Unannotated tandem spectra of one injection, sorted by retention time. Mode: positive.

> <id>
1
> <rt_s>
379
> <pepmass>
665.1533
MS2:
• 87.0389  16
• 99.0770  25
• 101.0914  19
• 108.0824  45
• 115.0720  40
• 117.0876  100
• 137.1046  37
• 157.1212  20
• 166.1263  21
• 175.1328  55
• 195.1465  23
• 204.1558  9
• 233.1727  31
• 267.2320  17
• 291.2178  14
• 309.2305  11
• 311.2900  7
• 365.1348  6
• 407.3020  6
• 425.3212  11
• 440.2081  6
• 483.3528  10
• 661.3568  8
• 661.4763  6
• 662.3607  10
• 662.4481  7
• 663.1071  9
• 663.4681  26

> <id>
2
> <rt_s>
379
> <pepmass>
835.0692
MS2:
• 85.0961  1
• 87.0432  2
• 89.0552  3
• 117.0874  4
• 133.0824  2
• 175.1320  1
• 177.1102  2
• 233.1718  2
• 244.1644  2
• 253.2168  5
• 254.2229  1
• 255.2294  1
• 273.1872  1
• 281.2481  17
• 282.2564  4
• 283.2613  6
• 291.2175  1
• 302.2102  1
• 360.2464  1
• 563.3877  1
• 634.5814  2
• 635.5817  2
• 652.5792  2
• 755.5228  1
• 832.0909  22
• 832.5916  23
• 833.0925  16
• 835.0672  100

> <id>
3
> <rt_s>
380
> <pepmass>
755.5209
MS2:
• 85.0954  1
• 89.0546  2
• 117.0861  2
• 133.0840  1
• 177.1122  2
• 186.1253  1
• 188.1014  1
• 199.1670  1
• 227.2010  10
• 228.2069  4
• 232.1289  1
• 255.1963  1
• 255.2332  12
• 256.2328  3
• 283.2647  3
• 300.2260  1
• 309.2842  2
• 315.2147  1
• 333.1867  1
• 377.2116  2
• 397.3813  1
• 736.5917  1
• 744.9788  1
• 752.5140  2
• 752.5833  1
• 753.0424  18
• 753.5443  15
• 755.5202  100

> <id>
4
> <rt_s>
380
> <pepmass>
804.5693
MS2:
• 101.0920  47
• 115.0709  66
• 117.0872  92
• 133.0844  29
• 157.1214  47
• 175.1321  71
• 185.1135  25
• 186.1227  63
• 206.1391  26
• 215.1458  100
• 233.1759  88
• 235.1640  26
• 244.1645  60
• 273.1862  79
• 281.2457  52
• 302.2088  50
• 331.2253  51
• 387.2351  27
• 389.2581  40
• 447.2930  44
• 503.3235  37
• 505.3347  73
• 563.3774  50
• 621.4229  49
• 679.4609  26
• 737.4978  39
• 795.5443  41
• 800.5268  32

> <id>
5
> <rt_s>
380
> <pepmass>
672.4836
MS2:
• 81.0276  27
• 87.0408  56
• 99.0753  25
• 101.0928  30
• 108.0825  100
• 115.0710  21
• 117.0882  96
• 137.1032  43
• 166.1265  56
• 175.1312  85
• 186.1246  34
• 195.1491  78
• 195.8032  27
• 206.1388  25
• 214.1385  19
• 215.1525  42
• 233.1760  64
• 235.1759  16
• 244.1646  47
• 273.1950  28
• 389.2469  16
• 411.3671  18
• 447.2945  20
• 487.3257  18
• 505.3336  46
• 563.3788  36
• 669.5403  21
• 669.5570  22

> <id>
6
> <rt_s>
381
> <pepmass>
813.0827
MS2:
• 89.0543  12
• 117.0865  6
• 133.0833  11
• 157.1026  5
• 177.1107  15
• 185.1125  7
• 199.1252  5
• 244.1667  6
• 253.2138  10
• 273.1893  8
• 281.2480  100
• 282.2522  18
• 283.2610  6
• 289.2412  7
• 325.2708  5
• 357.3323  6
• 389.2586  8
• 447.2894  7
• 634.5869  6
• 652.5911  5
• 679.4523  8
• 735.5302  6
• 795.5421  6
• 809.6093  26
• 810.0709  7
• 810.5701  14
• 810.6187  15
• 811.0788  9

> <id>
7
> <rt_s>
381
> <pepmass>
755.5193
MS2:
• 83.0790  1
• 89.0551  2
• 108.0835  2
• 113.1251  1
• 117.0897  3
• 133.0830  1
• 163.1543  1
• 175.1312  1
• 177.1036  1
• 221.1375  2
• 227.2010  13
• 255.2306  11
• 256.2373  2
• 283.2637  2
• 293.2058  1
• 309.2765  2
• 318.7243  1
• 403.3006  1
• 745.0422  2
• 751.4060  1
• 751.4905  1
• 751.6540  2
• 752.0433  1
• 752.5166  2
• 752.5939  1
• 753.0433  23
• 753.5402  15
• 755.5195  100

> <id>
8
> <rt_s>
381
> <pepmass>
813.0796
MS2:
• 89.0546  16
• 117.0876  13
• 133.0836  19
• 157.1189  9
• 161.1150  8
• 175.1312  12
• 177.1087  16
• 186.1227  8
• 219.2115  7
• 233.1769  7
• 243.1596  9
• 253.2187  9
• 265.1637  7
• 281.2463  100
• 282.2506  27
• 389.2506  10
• 445.2767  7
• 505.3391  12
• 561.3634  7
• 563.3749  10
• 621.4235  11
• 652.5855  7
• 679.4684  8
• 735.5273  8
• 795.5361  7
• 809.6121  38
• 810.0817  24
• 810.5867  42

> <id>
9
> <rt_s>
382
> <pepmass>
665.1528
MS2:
• 87.0410  9
• 99.0788  26
• 101.0916  23
• 108.0812  68
• 115.0741  19
• 117.0880  86
• 137.1048  32
• 157.1221  17
• 166.1267  45
• 175.1325  100
• 204.1539  31
• 233.1727  54
• 262.1928  8
• 283.2698  9
• 291.2148  20
• 349.2599  10
• 365.1364  24
• 439.2034  17
• 495.2668  55
• 496.2696  16
• 541.3934  10
• 551.3255  45
• 552.3255  24
• 607.3947  50
• 608.3976  21
• 609.3897  13
• 661.5413  10
• 663.4570  81

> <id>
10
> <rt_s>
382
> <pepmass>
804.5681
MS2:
• 99.0768  32
• 101.0924  27
• 115.0722  30
• 117.0875  82
• 157.1017  28
• 157.1204  34
• 175.1316  54
• 185.1156  37
• 186.1231  66
• 215.1445  85
• 233.1737  44
• 243.1579  25
• 244.1659  100
• 273.1876  94
• 302.2081  70
• 331.2271  47
• 360.2510  25
• 389.2536  35
• 447.2943  48
• 505.3360  44
• 563.3795  38
• 621.4153  31
• 679.4565  35
• 737.5057  33
• 795.5441  27
• 800.5408  30
• 801.0354  37
• 801.5414  24

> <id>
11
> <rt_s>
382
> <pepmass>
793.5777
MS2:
• 87.0392  22
• 99.0762  26
• 101.0934  21
• 108.0829  49
• 115.0720  32
• 117.0883  60
• 137.1043  38
• 157.1194  24
• 159.1331  10
• 166.1261  44
• 173.1183  15
• 175.1314  84
• 195.1479  25
• 204.1529  44
• 224.1682  11
• 231.1582  11
• 233.1750  100
• 262.1967  51
• 281.2473  22
• 291.2156  42
• 291.7192  15
• 349.2625  13
• 367.2706  13
• 425.3091  14
• 483.3570  12
• 790.5408  26
• 791.0434  22
• 791.5474  18

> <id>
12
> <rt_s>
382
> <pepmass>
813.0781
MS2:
• 89.0547  16
• 99.0772  10
• 117.0866  8
• 133.0830  16
• 157.1165  8
• 175.1306  18
• 177.1115  10
• 186.1237  17
• 215.1468  10
• 243.1595  7
• 253.2161  15
• 273.1873  11
• 281.2474  100
• 282.2512  21
• 331.2083  8
• 389.2472  9
• 447.2958  10
• 503.3284  7
• 563.3762  14
• 621.4186  18
• 735.5237  7
• 737.4999  7
• 795.5380  9
• 809.6090  23
• 810.0788  17
• 810.5900  28
• 811.0714  17
• 811.5731  11

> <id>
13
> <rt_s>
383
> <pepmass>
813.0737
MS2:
• 89.0558  12
• 101.0909  19
• 115.0708  16
• 117.0885  15
• 133.0836  17
• 175.1314  23
• 186.1201  27
• 215.1434  14
• 244.1658  30
• 253.2153  46
• 281.2481  100
• 282.2530  23
• 302.2076  21
• 331.2172  12
• 389.2516  18
• 447.2928  33
• 448.2945  13
• 505.3344  15
• 563.3798  16
• 621.4189  32
• 679.4497  25
• 737.5042  28
• 795.5516  12
• 809.6119  62
• 810.0801  56
• 810.5815  72
• 811.0736  33
• 811.1338  12

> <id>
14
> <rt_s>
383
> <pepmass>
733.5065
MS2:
• 108.0825  3
• 115.0718  3
• 117.0909  3
• 133.0811  4
• 157.1118  3
• 166.1275  4
• 175.1314  5
• 177.1118  3
• 199.1211  3
• 221.1327  4
• 227.2009  22
• 228.2052  5
• 255.2327  15
• 256.2337  4
• 273.1791  3
• 273.2009  3
• 283.2635  8
• 309.2795  2
• 315.2157  2
• 331.2292  3
• 389.2581  3
• 447.2848  4
• 505.3351  4
• 514.8488  2
• 663.4463  3
• 731.0231  13
• 731.5309  13
• 733.5068  100

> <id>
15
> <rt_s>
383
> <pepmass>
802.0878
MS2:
• 81.0266  22
• 99.0755  28
• 101.0928  32
• 115.0718  28
• 117.0875  60
• 157.1029  39
• 157.1177  30
• 175.1307  46
• 185.1161  33
• 186.1231  98
• 215.1453  78
• 233.1730  28
• 244.1662  75
• 273.1868  73
• 281.2462  29
• 302.2072  56
• 331.2266  33
• 360.2519  30
• 389.2567  39
• 445.2791  23
• 447.2952  69
• 505.3349  40
• 563.3782  51
• 621.4140  42
• 679.4579  50
• 737.4999  34
• 795.5448  30
• 800.5347  100

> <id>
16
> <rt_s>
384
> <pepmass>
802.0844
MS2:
• 81.0259  24
• 99.0769  31
• 101.0924  25
• 115.0719  28
• 117.0879  80
• 157.1027  36
• 157.1188  39
• 175.1323  68
• 186.1225  100
• 206.1408  18
• 215.1443  76
• 233.1756  45
• 244.1652  87
• 273.1865  68
• 281.2478  35
• 291.2166  17
• 302.2077  60
• 331.2266  38
• 389.2528  51
• 447.2917  50
• 503.3207  18
• 505.3378  46
• 563.3774  45
• 621.4169  50
• 679.4644  38
• 737.5016  33
• 795.5428  29
• 800.5376  88

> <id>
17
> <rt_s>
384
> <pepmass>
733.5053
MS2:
• 101.0928  2
• 108.0824  5
• 117.0894  3
• 133.0839  2
• 137.1039  3
• 157.0999  4
• 175.1346  7
• 177.1105  5
• 186.1254  3
• 195.1484  2
• 215.1355  4
• 227.2012  19
• 228.2027  3
• 244.1674  2
• 255.2301  11
• 256.2400  3
• 283.2637  5
• 309.2814  4
• 447.2935  6
• 563.3848  3
• 691.4133  2
• 691.9210  2
• 692.9100  3
• 730.5236  2
• 731.0280  16
• 731.4525  3
• 731.5309  11
• 733.5078  100

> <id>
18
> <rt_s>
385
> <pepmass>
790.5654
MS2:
• 87.0398  27
• 99.0768  33
• 101.0923  25
• 108.0823  72
• 115.0716  24
• 117.0877  80
• 133.0833  10
• 137.1044  62
• 157.1198  29
• 166.1266  50
• 173.1179  11
• 175.1311  99
• 177.1115  10
• 195.1458  17
• 200.1189  17
• 204.1535  37
• 215.1621  10
• 233.1743  100
• 258.1647  12
• 262.1956  50
• 281.2475  64
• 283.2627  16
• 291.2173  49
• 349.2617  11
• 367.2686  11
• 425.3088  20
• 483.3541  9
• 541.3945  11

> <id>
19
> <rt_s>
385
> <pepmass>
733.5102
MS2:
• 99.0784  3
• 108.0835  3
• 133.0849  4
• 134.0904  3
• 166.1246  3
• 175.1379  4
• 177.1140  5
• 195.1474  6
• 227.2011  16
• 228.1785  2
• 244.1725  3
• 255.2327  8
• 256.2333  3
• 271.2048  2
• 283.2651  3
• 284.2714  3
• 309.2771  3
• 407.3658  3
• 438.2864  3
• 471.3426  2
• 505.3332  3
• 563.3873  3
• 691.9208  4
• 730.4981  4
• 730.5353  3
• 731.0312  20
• 731.5293  19
• 733.5043  100

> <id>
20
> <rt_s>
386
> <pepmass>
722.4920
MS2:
• 255.2316  5
• 439.2054  5
• 495.2675  19
• 496.2681  6
• 551.3279  31
• 552.3306  10
• 607.3914  39
• 608.3958  19
• 663.4540  100
• 664.4575  49
• 665.4625  11
• 685.4354  8

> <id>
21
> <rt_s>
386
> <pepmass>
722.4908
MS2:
• 439.2018  5
• 495.2672  13
• 496.2725  4
• 551.3297  19
• 552.3317  8
• 607.3922  31
• 608.3954  13
• 663.4540  100
• 664.4567  50
• 665.4623  10
• 685.4365  7

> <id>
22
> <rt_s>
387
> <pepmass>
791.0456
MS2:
• 87.0391  14
• 99.0760  11
• 101.0930  14
• 108.0816  12
• 115.0722  12
• 117.0881  34
• 124.0830  7
• 125.0826  6
• 137.1040  24
• 166.1259  14
• 175.1314  54
• 177.1093  10
• 195.1461  13
• 200.1218  12
• 204.1539  14
• 229.1419  7
• 233.1749  28
• 253.2147  21
• 262.1949  18
• 281.2479  47
• 283.2638  23
• 291.2158  21
• 367.2730  9
• 425.3120  7
• 788.0608  18
• 788.5679  26
• 789.0663  19
• 791.0396  100

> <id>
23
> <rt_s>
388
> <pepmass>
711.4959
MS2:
• 89.0561  3
• 117.0874  4
• 133.0845  5
• 171.1391  3
• 175.1313  2
• 177.1181  4
• 195.1354  3
• 223.1582  2
• 227.1998  23
• 228.2021  3
• 255.2316  23
• 256.2369  3
• 281.2489  2
• 295.2722  2
• 309.2734  2
• 310.2821  2
• 365.1483  2
• 366.1373  2
• 367.1342  3
• 428.3708  2
• 586.3824  2
• 687.5012  2
• 708.5454  2
• 708.6157  2
• 709.0211  8
• 709.5159  14
• 709.5590  9
• 711.4963  100

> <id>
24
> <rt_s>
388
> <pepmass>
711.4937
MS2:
• 85.0978  1
• 89.0553  8
• 99.1141  2
• 133.0832  6
• 175.1324  3
• 177.1145  2
• 217.0978  1
• 227.2010  23
• 228.2124  1
• 233.1787  1
• 255.2340  13
• 256.2364  2
• 267.2330  1
• 283.1716  1
• 283.2596  3
• 291.1977  1
• 309.2779  3
• 365.1389  3
• 366.1406  3
• 367.1461  1
• 421.2350  1
• 691.4489  1
• 700.9984  1
• 708.4804  2
• 709.0202  18
• 709.5203  10
• 709.5771  6
• 711.4953  100

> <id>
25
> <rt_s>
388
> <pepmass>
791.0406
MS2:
• 87.0394  5
• 89.0552  3
• 99.0760  4
• 101.0915  6
• 108.0837  8
• 115.0710  7
• 117.0874  5
• 125.0792  4
• 133.0849  3
• 137.1039  7
• 159.1341  2
• 166.1255  4
• 175.1301  15
• 176.1340  3
• 177.1085  4
• 199.1294  2
• 204.1531  8
• 233.1736  12
• 253.2139  13
• 281.2496  15
• 282.2481  6
• 283.2629  17
• 291.2203  4
• 349.2573  5
• 788.0642  22
• 788.5697  17
• 789.0696  8
• 791.0428  100

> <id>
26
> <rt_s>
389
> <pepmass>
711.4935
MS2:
• 97.0976  2
• 115.0675  1
• 166.1288  1
• 175.1301  1
• 177.1053  1
• 227.1977  8
• 228.2095  4
• 255.2323  11
• 283.2600  2
• 284.2639  1
• 284.7081  1
• 300.2288  1
• 309.2792  3
• 322.2396  1
• 329.1574  1
• 337.0988  1
• 365.1317  2
• 377.2157  1
• 421.2506  1
• 485.3405  2
• 700.9688  2
• 707.4908  2
• 707.5577  1
• 708.4908  3
• 709.0216  10
• 709.5164  16
• 709.5753  3
• 711.4926  100

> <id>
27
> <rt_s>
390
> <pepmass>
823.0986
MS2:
• 99.0760  35
• 101.0926  25
• 108.0830  61
• 115.0726  41
• 117.0876  67
• 118.0904  9
• 133.0843  12
• 137.1047  37
• 157.1195  45
• 159.1391  10
• 166.1265  37
• 173.1533  14
• 175.1311  100
• 195.1472  10
• 204.1532  43
• 227.1956  12
• 233.1739  97
• 262.1969  24
• 291.2166  30
• 292.2194  8
• 320.2350  12
• 349.2615  20
• 367.2698  13
• 407.2998  10
• 425.3114  14
• 483.3529  14
• 599.4296  11
• 820.5263  12

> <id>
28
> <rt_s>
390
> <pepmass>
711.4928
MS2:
• 89.0565  2
• 117.0915  2
• 133.0918  1
• 157.1223  2
• 206.1411  1
• 227.2004  16
• 228.2011  3
• 233.1893  2
• 255.1655  2
• 255.2285  12
• 256.2324  3
• 283.2686  3
• 295.2621  2
• 309.2782  3
• 365.1344  3
• 366.1406  3
• 375.2806  2
• 377.2275  1
• 502.3437  1
• 612.4039  2
• 634.5618  2
• 708.4879  3
• 708.5704  1
• 708.6221  1
• 709.0173  11
• 709.5162  10
• 709.5692  6
• 711.4926  100

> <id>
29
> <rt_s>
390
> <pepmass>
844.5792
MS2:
• 117.0895  3
• 133.0794  2
• 159.1390  1
• 175.1311  2
• 186.1199  3
• 214.1540  1
• 227.1664  1
• 233.1778  2
• 241.2154  2
• 269.2451  1
• 283.2654  3
• 389.2735  2
• 447.3026  2
• 563.3959  2
• 564.3838  1
• 621.4152  2
• 682.6337  1
• 737.4962  3
• 841.1089  2
• 841.5244  1
• 841.5898  3
• 841.6339  5
• 841.9183  3
• 842.1025  6
• 842.2523  2
• 842.6014  8
• 843.0539  1
• 844.5808  100

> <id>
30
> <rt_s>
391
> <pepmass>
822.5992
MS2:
• 87.0381  16
• 99.0767  27
• 101.0929  29
• 108.0818  56
• 115.0723  24
• 117.0879  84
• 137.1038  42
• 157.1212  38
• 159.1362  16
• 166.1269  33
• 173.1528  10
• 175.1315  100
• 176.1348  8
• 195.1507  22
• 204.1532  45
• 224.1690  16
• 233.1743  73
• 262.1961  31
• 291.2159  38
• 291.7199  8
• 320.2405  8
• 349.2598  20
• 367.2686  11
• 425.3094  12
• 465.3434  8
• 483.3560  9
• 541.3951  12
• 819.5276  7

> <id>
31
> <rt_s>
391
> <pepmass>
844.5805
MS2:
• 99.0766  1
• 117.0895  1
• 175.1315  1
• 243.1772  1
• 244.1650  1
• 269.2449  1
• 273.1902  2
• 283.2628  2
• 302.2084  1
• 447.2937  2
• 563.3698  1
• 621.4221  1
• 622.4238  1
• 679.4630  1
• 680.4523  1
• 737.4976  2
• 834.0937  2
• 840.5849  1
• 840.6619  1
• 841.1074  2
• 841.5840  4
• 841.6298  3
• 841.9109  2
• 842.1074  6
• 842.2465  2
• 842.6007  9
• 842.9223  1
• 844.5793  100

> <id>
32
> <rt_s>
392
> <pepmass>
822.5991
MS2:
• 87.0409  18
• 99.0762  38
• 101.0912  23
• 108.0823  29
• 115.0727  40
• 117.0880  96
• 137.1042  46
• 157.1199  30
• 159.1354  13
• 166.1268  32
• 173.1504  12
• 175.1313  100
• 195.1482  27
• 204.1544  26
• 215.1640  10
• 233.1738  86
• 234.1777  11
• 253.1912  9
• 262.1963  48
• 291.2186  35
• 292.2208  11
• 309.2251  9
• 320.2392  19
• 349.2595  14
• 367.2662  10
• 407.3001  10
• 425.3117  12
• 483.3523  16

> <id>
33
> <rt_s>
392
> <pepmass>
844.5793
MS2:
• 99.0755  1
• 117.0883  2
• 157.1214  1
• 175.1285  1
• 186.1207  1
• 233.1719  1
• 273.1869  1
• 283.2596  1
• 313.1982  1
• 331.2194  1
• 447.2874  1
• 505.3360  1
• 561.3561  1
• 563.3690  1
• 621.4181  1
• 679.4583  1
• 737.4990  1
• 795.5369  1
• 834.0783  1
• 840.6696  1
• 841.0989  2
• 841.5383  1
• 841.6349  3
• 841.9148  1
• 842.0989  7
• 842.2662  1
• 842.6075  9
• 844.5799  100

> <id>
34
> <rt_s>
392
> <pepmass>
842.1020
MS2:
• 87.0408  12
• 99.0755  23
• 101.0921  12
• 115.1102  18
• 117.0869  27
• 157.1023  12
• 175.1311  28
• 186.1235  29
• 197.1156  13
• 215.1431  19
• 227.2025  11
• 244.1656  30
• 273.1856  26
• 283.2620  15
• 389.2508  11
• 445.2822  22
• 447.2932  18
• 505.3315  25
• 563.3736  18
• 621.4231  25
• 679.4504  15
• 737.5068  11
• 738.4994  17
• 795.5412  17
• 833.6014  12
• 838.6935  14
• 839.6572  76
• 842.1013  100

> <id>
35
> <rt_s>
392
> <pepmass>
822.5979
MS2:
• 87.0404  12
• 99.0772  28
• 101.0915  24
• 108.0825  37
• 115.0728  29
• 117.0879  63
• 137.1049  41
• 157.1200  22
• 159.1366  20
• 166.1257  26
• 173.1165  7
• 175.1315  90
• 176.1361  7
• 195.1485  24
• 204.1529  36
• 215.1622  7
• 224.1689  9
• 231.1610  8
• 233.1743  100
• 262.1965  47
• 291.2171  46
• 291.7198  13
• 320.2364  18
• 349.2597  18
• 367.2717  12
• 407.2986  11
• 425.3101  9
• 483.3549  11

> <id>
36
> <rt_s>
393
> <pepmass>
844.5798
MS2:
• 115.0740  1
• 157.0973  1
• 175.1339  1
• 186.1217  1
• 215.1451  1
• 233.1744  1
• 244.1645  1
• 269.2432  1
• 273.1859  1
• 281.2460  1
• 389.2513  1
• 447.2946  2
• 448.2959  1
• 505.3405  1
• 563.3793  1
• 621.4220  2
• 622.4243  1
• 679.4631  1
• 737.5007  1
• 795.5356  1
• 840.6564  1
• 841.0915  1
• 841.6075  2
• 841.6406  2
• 842.1030  6
• 842.2602  1
• 842.6033  7
• 844.5801  100

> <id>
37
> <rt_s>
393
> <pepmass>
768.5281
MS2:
• 83.0808  1
• 101.0926  1
• 117.0869  3
• 133.0821  6
• 135.1087  1
• 137.1075  2
• 151.1097  1
• 175.1331  4
• 177.1082  2
• 209.1812  1
• 215.1497  4
• 221.1372  2
• 253.2166  13
• 254.2180  3
• 262.7092  1
• 281.2463  17
• 282.2564  2
• 291.2100  2
• 344.2539  2
• 389.2560  1
• 501.3447  1
• 679.4645  2
• 764.5722  3
• 765.0390  2
• 765.5815  11
• 766.0479  20
• 766.5550  19
• 768.5293  100

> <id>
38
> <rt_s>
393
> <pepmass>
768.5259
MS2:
• 89.0557  3
• 121.0977  2
• 133.0825  6
• 137.1047  2
• 166.0916  1
• 175.1318  2
• 177.1100  3
• 219.2095  2
• 221.1347  2
• 233.1745  2
• 244.1638  2
• 253.2169  12
• 264.1884  1
• 281.2477  15
• 282.2516  5
• 283.2603  2
• 309.2765  2
• 757.5512  1
• 764.5081  2
• 765.0060  1
• 765.0852  1
• 765.4442  1
• 765.5823  8
• 765.6699  2
• 765.9075  1
• 766.0515  22
• 766.5512  26
• 768.5290  100

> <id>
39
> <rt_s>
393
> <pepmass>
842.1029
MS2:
• 115.0707  15
• 117.0872  33
• 157.1066  11
• 175.1295  29
• 186.1216  22
• 215.1478  14
• 233.1751  25
• 244.1628  22
• 269.2478  10
• 273.1865  19
• 302.2080  17
• 302.7090  13
• 389.2545  12
• 418.2881  9
• 447.2904  20
• 448.2916  9
• 505.3333  26
• 563.3799  21
• 621.4218  21
• 622.4155  13
• 679.4631  18
• 737.4960  18
• 738.5131  9
• 795.5388  17
• 833.5846  12
• 834.5701  11
• 839.6520  81
• 842.0986  100

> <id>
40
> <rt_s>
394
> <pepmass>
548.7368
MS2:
• 87.0389  26
• 99.0769  25
• 108.0823  64
• 115.0724  8
• 115.1093  6
• 117.0872  100
• 123.1132  6
• 137.1053  50
• 157.0925  5
• 157.1202  22
• 166.1272  27
• 175.1319  71
• 195.1447  13
• 204.1550  25
• 224.1675  6
• 231.1565  5
• 233.1767  46
• 234.1778  8
• 262.1967  11
• 291.2192  18
• 297.1054  7
• 305.1366  6
• 309.2253  14
• 314.2928  10
• 367.2700  8
• 368.2695  7
• 425.3102  9
• 426.3467  7

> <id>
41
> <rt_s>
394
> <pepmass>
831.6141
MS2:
• 99.0773  33
• 101.0918  25
• 115.0713  23
• 117.0882  58
• 157.1000  31
• 157.1205  29
• 175.1313  52
• 186.1232  63
• 206.1386  24
• 215.1447  78
• 233.1740  35
• 244.1664  71
• 273.1875  100
• 302.2088  51
• 302.7098  25
• 331.2304  35
• 360.2499  28
• 389.2556  33
• 447.2942  49
• 505.3364  50
• 563.3781  46
• 621.4166  42
• 679.4580  43
• 737.5018  32
• 828.5670  24
• 829.0688  24
• 829.5567  72
• 830.0577  74

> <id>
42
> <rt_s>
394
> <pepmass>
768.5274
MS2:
• 87.0397  1
• 89.0542  2
• 109.0725  1
• 117.0887  4
• 133.0836  2
• 137.1019  2
• 157.1208  1
• 166.1262  2
• 177.1112  2
• 199.1289  1
• 221.1382  1
• 253.2158  11
• 254.2207  2
• 265.1666  1
• 275.0504  1
• 279.1954  1
• 281.2484  10
• 283.2592  3
• 284.2679  2
• 385.2968  1
• 449.2887  1
• 661.4879  1
• 764.6667  2
• 765.5857  7
• 765.6713  3
• 766.0529  17
• 766.5512  22
• 768.5275  100

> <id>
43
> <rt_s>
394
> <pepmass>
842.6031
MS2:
• 99.0764  16
• 101.0920  15
• 117.0858  16
• 156.0922  12
• 157.1163  23
• 175.1307  23
• 186.1246  38
• 233.1740  13
• 273.1856  21
• 291.2206  13
• 302.2067  10
• 360.2504  10
• 389.2513  24
• 447.2972  23
• 505.3361  21
• 621.4197  38
• 679.4611  28
• 680.4615  10
• 737.5020  13
• 795.5388  19
• 796.5517  12
• 834.0811  12
• 839.5694  10
• 839.6592  100
• 840.5994  14
• 840.6592  50
• 841.0864  16
• 842.6039  73

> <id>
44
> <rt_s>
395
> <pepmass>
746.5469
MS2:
• 87.0383  6
• 89.0562  30
• 113.1297  6
• 117.0884  10
• 133.0846  15
• 134.0870  6
• 137.1299  6
• 155.0964  8
• 177.1096  28
• 199.1246  6
• 221.1406  7
• 237.2213  5
• 253.2185  11
• 281.2472  100
• 282.2531  46
• 283.2660  35
• 284.2646  7
• 307.2652  6
• 313.3078  11
• 329.2433  6
• 333.2661  6
• 413.3213  5
• 429.2927  5
• 742.5934  5
• 743.5681  28
• 744.0366  15
• 744.5479  23
• 745.0381  11

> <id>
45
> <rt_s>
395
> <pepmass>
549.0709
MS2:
• 87.0391  28
• 99.0750  26
• 108.0820  86
• 115.0727  12
• 117.0886  100
• 118.0939  19
• 137.1041  70
• 157.1236  13
• 166.1268  29
• 173.1192  12
• 174.0522  7
• 175.1324  71
• 176.1354  24
• 195.1486  10
• 204.1506  25
• 233.1727  50
• 251.1794  13
• 262.2532  22
• 282.2738  11
• 291.2096  11
• 298.3459  16
• 309.2288  9
• 310.2998  8
• 426.3049  7
• 544.2551  8
• 546.4829  13
• 547.3912  7
• 547.4423  11

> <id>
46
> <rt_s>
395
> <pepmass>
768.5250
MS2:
• 99.0773  1
• 100.1153  1
• 115.0739  1
• 117.0871  4
• 133.0847  2
• 149.1308  1
• 175.1301  3
• 177.1117  3
• 195.8090  2
• 199.1688  1
• 215.1452  2
• 233.1831  1
• 253.2167  10
• 254.2221  2
• 273.1844  1
• 281.2497  13
• 282.2523  2
• 283.2650  2
• 284.2620  1
• 307.2656  2
• 333.1866  2
• 764.5175  2
• 764.6584  2
• 765.5771  5
• 765.6630  3
• 766.0526  25
• 766.5536  25
• 768.5287  100

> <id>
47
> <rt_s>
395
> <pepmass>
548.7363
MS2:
• 87.0399  11
• 99.0738  34
• 101.0919  9
• 108.0821  92
• 115.0716  57
• 117.0882  100
• 118.0884  11
• 124.0905  9
• 135.0995  11
• 137.1051  29
• 165.1652  8
• 166.1260  33
• 175.1310  65
• 176.1337  9
• 233.1724  32
• 249.1478  9
• 251.1767  9
• 270.2819  8
• 291.2136  22
• 296.2935  9
• 298.3474  9
• 367.2796  12
• 425.3142  18
• 483.3591  9
• 534.4956  11
• 541.4032  10
• 545.4073  13
• 546.4548  11

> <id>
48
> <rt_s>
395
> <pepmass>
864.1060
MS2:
• 101.0921  51
• 115.0711  36
• 117.0896  47
• 157.1016  45
• 175.1322  43
• 186.1230  74
• 215.1445  36
• 233.1743  100
• 244.1657  62
• 269.2487  51
• 273.1886  51
• 291.2162  27
• 302.2112  52
• 302.7119  35
• 309.2798  98
• 310.2850  26
• 331.2272  70
• 389.2544  48
• 418.7945  27
• 447.2973  70
• 505.3325  88
• 563.3790  46
• 619.4019  27
• 621.4213  64
• 679.4651  63
• 737.5057  43
• 795.5439  30
• 861.5951  28

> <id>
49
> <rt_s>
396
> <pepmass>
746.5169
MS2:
• 83.0800  4
• 89.0555  6
• 102.0613  2
• 115.0729  5
• 117.0878  7
• 133.0813  11
• 175.1317  2
• 177.1078  7
• 221.1444  3
• 235.1558  2
• 253.2168  17
• 273.1955  2
• 281.2478  47
• 282.2539  8
• 283.2641  24
• 284.2626  3
• 311.2521  3
• 313.3051  4
• 325.2785  2
• 357.3506  2
• 393.3506  2
• 529.3241  3
• 604.3567  2
• 743.5616  13
• 744.0347  18
• 744.5388  18
• 744.8404  6
• 746.5167  100

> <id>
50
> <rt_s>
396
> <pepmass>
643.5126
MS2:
• 102.0962  2
• 105.0640  2
• 117.0863  3
• 155.0885  2
• 175.1329  3
• 177.1142  4
• 195.1474  2
• 201.1594  2
• 221.1380  4
• 231.1190  2
• 237.1507  1
• 255.2314  6
• 256.2361  2
• 267.2336  4
• 283.2629  11
• 292.2283  1
• 297.1372  2
• 309.2831  2
• 323.7881  2
• 326.2065  3
• 333.2226  1
• 440.2341  2
• 441.2931  2
• 489.8305  2
• 640.5229  2
• 641.3622  3
• 641.4773  6
• 643.5121  100

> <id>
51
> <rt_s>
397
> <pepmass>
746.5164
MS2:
• 89.0560  3
• 117.0902  3
• 131.0685  2
• 133.0847  7
• 155.0987  2
• 175.1264  2
• 177.1130  4
• 191.1844  2
• 221.1335  4
• 233.1739  2
• 253.2174  11
• 254.2230  4
• 281.2036  2
• 281.2454  22
• 282.2508  7
• 283.2628  26
• 284.2657  5
• 285.2794  3
• 313.3042  2
• 333.1861  2
• 342.2725  2
• 447.2892  2
• 743.5720  8
• 743.9334  2
• 744.0319  22
• 744.5427  24
• 744.8208  3
• 746.5142  100

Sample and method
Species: Homo sapiens
MS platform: maXis
Material: skin
Clinical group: healthy
Data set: DrugMetabolism
